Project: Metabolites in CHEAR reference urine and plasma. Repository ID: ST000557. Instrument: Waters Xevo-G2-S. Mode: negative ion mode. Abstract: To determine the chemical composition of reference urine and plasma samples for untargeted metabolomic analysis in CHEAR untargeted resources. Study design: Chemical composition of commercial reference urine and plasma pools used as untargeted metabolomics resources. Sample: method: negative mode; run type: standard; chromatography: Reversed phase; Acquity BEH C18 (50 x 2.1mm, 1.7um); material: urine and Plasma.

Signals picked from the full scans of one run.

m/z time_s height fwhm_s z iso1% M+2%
194.989 276 1.5e3 27 - - -
545.017 276 1.5e3 7 - - -
599.015 276 1.5e3 10 - - -
547.034 276 1.4e3 10 - - -
534.990 276 1.4e3 10 - - -
739.018 276 1.4e3 9 - - -
324.992 277 2.9e3 11 - - -
379.000 277 2.5e3 13 - - -
410.993 277 2.4e3 9 - - -
339.006 277 2.4e3 5 - - -
242.983 277 2.3e3 7 - - -
346.999 277 2.3e3 19 - - -
336.984 277 2.1e3 29 - - -
438.997 277 2.1e3 11 - - -
357.007 277 2.0e3 12 - - -
565.018 277 1.9e3 17 - - -
543.012 277 1.8e3 16 - - -
354.978 277 1.8e3 9 - - -
657.016 277 1.6e3 4 - - -
707.014 277 1.5e3 13 - - -
507.027 277 1.4e3 6 - - -
567.003 277 1.4e3 6 - - -
457.011 277 1.4e3 6 - - -
453.001 278 3.2e3 5 - - -
455.015 278 2.7e3 42 - - -
423.002 278 2.5e3 12 - - -
292.989 278 2.3e3 4 - - -
262.992 278 2.2e3 8 - - -
311.007 278 1.8e3 6 - - -
337.008 278 1.6e3 9 - - -
583.036 278 1.5e3 7 - - -
326.990 279 2.5e3 17 - - -
529.008 279 2.4e3 14 - - -
279.004 279 2.3e3 8 - - -
329.002 279 2.1e3 19 - - -
575.006 279 2.0e3 10 - - -
384.989 279 1.9e3 17 - - -
443.001 279 1.8e3 9 - - -
157.931 279 1.8e3 18 - - -
318.977 279 1.7e3 14 - - -
